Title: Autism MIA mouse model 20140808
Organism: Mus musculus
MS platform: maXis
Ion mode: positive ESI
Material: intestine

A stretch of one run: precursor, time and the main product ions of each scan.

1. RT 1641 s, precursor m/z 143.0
                   M/Z  RelativeIntensity (%)
=============================================
                 142.6                   15.1
                 140.9                   38.9
                 134.0                   42.1
                 133.0                   27.0
                 132.0                   28.6
                 130.0                   33.3
                 129.0                   32.5
                 125.0                   37.3
                 122.0                   15.9
                 118.1                   13.5
                 118.0                   47.6
                 104.0                   34.9
                 104.0                  100.0
                 102.0                   39.7
                  57.0                   32.5

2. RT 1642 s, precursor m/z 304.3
                   M/Z  RelativeIntensity (%)
=============================================
                 304.3                  100.0
                 282.6                   23.7
                 265.9                   18.7
                 263.9                   24.9
                 263.0                   19.9
                 261.1                   18.3
                 260.9                   22.0
                 260.1                   26.6
                 259.1                   19.9
                 254.9                   23.2
                 246.9                   17.4
                 221.2                   18.3
                 212.2                   35.7
                 211.6                   23.7
                 191.0                   21.2
                 191.0                   16.2
                 190.9                   19.5
                 166.0                   21.6
                 165.1                   18.7
                 144.0                   15.8
                 136.9                   17.4
                 107.1                   19.1

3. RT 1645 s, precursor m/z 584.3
                   M/Z  RelativeIntensity (%)
=============================================
                 584.3                  100.0
                 569.3                   71.8
                 560.2                   51.3
                 547.7                   53.9
                 542.2                   69.2
                 539.8                   57.7
                 455.5                   59.0
                 412.1                   56.4
                 401.1                   57.7
                 397.4                   50.0
                 390.2                   56.4
                 343.2                   56.4
                 343.1                   53.9
                 341.2                   53.9
                 332.1                   60.2
                 299.1                   65.4
                 298.1                   61.5
                 251.1                   59.0
                 227.1                   69.2
                 211.1                   55.1
                 193.0                   53.9
                 183.4                   73.1

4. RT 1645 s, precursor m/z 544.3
                   M/Z  RelativeIntensity (%)
=============================================
                 526.3                   22.0
                 515.7                   22.0
                 510.0                   29.7
                 508.5                   32.8
                 507.5                   22.6
                 505.2                   23.1
                 499.0                   21.0
                 498.5                  100.0
                 498.3                   23.1
                 489.5                   21.5
                 485.8                   22.0
                 480.5                   44.6
                 480.2                   22.0
                 428.8                   27.7
                 399.8                   26.1
                 386.9                   21.0
                 366.1                   22.0
                 361.3                   24.1
                 193.1                   21.5
                 147.1                   20.5
                 146.0                   24.6
                 125.1                   24.6

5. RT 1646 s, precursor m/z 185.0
                   M/Z  RelativeIntensity (%)
=============================================
                 185.0                   39.5
                 174.0                   40.4
                 167.0                   52.6
                 165.0                   44.7
                 157.0                   49.1
                 147.0                   42.1
                 144.5                   43.0
                 143.0                   90.3
                 143.0                   39.5
                 135.0                   42.1
                 134.5                   37.7
                 134.0                  100.0
                 127.0                   42.1
                 126.0                   40.4
                 125.0                   50.9
                 117.0                   44.7
                 116.0                   42.1
                 102.0                   52.6
                  84.7                   37.7
                  57.3                   37.7
                  56.2                   57.9
                  45.5                   44.7

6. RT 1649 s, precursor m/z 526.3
                   M/Z  RelativeIntensity (%)
=============================================
                 524.3                   28.1
                 515.2                   28.1
                 510.3                   27.5
                 466.8                   31.7
                 427.8                   33.5
                 419.9                   33.5
                 400.3                   31.1
                 385.3                   32.9
                 366.0                   30.5
                 355.2                   28.7
                 341.3                  100.0
                 286.3                   28.1
                 260.1                   38.9
                 210.1                   32.3
                 167.5                   27.0
                 167.1                   34.7
                 155.0                   44.3
                 109.1                   33.5
                 106.1                   37.1
                  85.1                   30.5
                  79.8                   36.5
                  76.3                   32.9

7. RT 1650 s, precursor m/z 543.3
                   M/Z  RelativeIntensity (%)
=============================================
                 540.3                   23.9
                 534.2                   24.9
                 523.5                   25.8
                 521.0                   21.1
                 518.7                   21.1
                 507.5                   26.3
                 507.5                   29.6
                 505.3                   22.5
                 498.5                  100.0
                 498.0                   24.9
                 455.1                   19.7
                 446.1                   20.7
                 442.5                   21.1
                 433.7                   23.5
                 429.8                   23.0
                 411.8                   23.0
                 363.8                   27.2
                 361.3                   22.5
                 349.2                   25.3
                 269.9                   25.3
                 234.6                   20.2
                 132.7                   20.7

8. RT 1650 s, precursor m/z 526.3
                   M/Z  RelativeIntensity (%)
=============================================
                 514.7                   38.0
                 509.0                   36.7
                 508.3                   52.7
                 508.0                   34.0
                 504.3                   34.0
                 496.7                   35.3
                 460.3                   34.7
                 428.8                   34.7
                 411.1                   34.0
                 388.2                   34.0
                 369.8                   39.3
                 355.3                   34.0
                 354.4                   35.3
                 354.3                   34.7
                 343.3                   52.7
                 341.3                  100.0
                 339.3                   34.0
                 303.1                   36.7
                 269.6                   33.3
                 253.1                   36.0
                 155.0                   59.3
                  82.8                   37.3

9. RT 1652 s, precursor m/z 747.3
                   M/Z  RelativeIntensity (%)
=============================================
                 747.6                   27.3
                 747.3                   28.1
                 745.6                   26.6
                 732.8                   41.0
                 716.6                   26.6
                 668.0                   34.5
                 665.7                   26.6
                 610.7                   31.7
                 606.1                   26.6
                 508.3                   27.3
                 463.2                   34.5
                 461.2                   29.5
                 461.2                  100.0
                 443.2                   33.8
                 385.3                   30.2
                 283.1                   27.3
                 271.1                   32.4
                 258.5                   28.1
                 203.2                   27.3
                 192.2                   28.8
                 184.1                   31.7
                 107.1                   42.5

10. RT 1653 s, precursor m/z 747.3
                   M/Z  RelativeIntensity (%)
=============================================
                 747.5                   33.6
                 747.3                   42.8
                 716.8                   44.5
                 703.8                   33.6
                 692.4                   34.4
                 657.5                   37.8
                 462.2                   79.8
                 461.3                   38.6
                 461.2                  100.0
                 354.3                   44.5
                 341.2                   37.0
                 299.1                   37.0
                 283.2                   40.3
                 281.1                   37.0
                 269.2                   41.2
                 241.1                   37.8
                 237.1                   38.6
                 227.1                   43.7
                 220.6                   50.4
                 173.1                   42.0
                 151.7                   37.0
                 147.0                   35.3

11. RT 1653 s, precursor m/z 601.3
                   M/Z  RelativeIntensity (%)
=============================================
                 601.2                   37.7
                 558.3                   29.2
                 551.2                   46.1
                 535.1                   30.0
                 515.8                   30.8
                 505.3                   29.2
                 491.5                   30.0
                 488.3                   36.2
                 459.8                   32.3
                 398.4                   30.0
                 378.9                   38.5
                 361.8                   40.8
                 341.2                   40.8
                 319.1                   30.8
                 311.1                   29.2
                 300.1                   33.8
                 287.1                   43.8
                 270.1                   34.6
                 254.1                  100.0
                 253.1                   57.7
                 212.1                   28.5
                 181.1                   42.3

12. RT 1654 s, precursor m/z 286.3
                   M/Z  RelativeIntensity (%)
=============================================
                 286.4                   23.7
                 286.3                   60.8
                 284.6                   25.0
                 270.4                   41.8
                 269.3                   17.7
                 268.3                   23.3
                 268.3                  100.0
                 262.9                   22.8
                 261.9                   19.4
                 261.4                   25.4
                 252.5                   22.4
                 245.9                   24.6
                 243.1                   17.2
                 236.0                   24.1
                 235.0                   18.1
                 226.3                   17.7
                 218.9                   26.7
                 217.9                   20.7
                 215.0                   19.8
                 163.2                   18.1
                 115.8                   20.3
                  85.0                   19.8
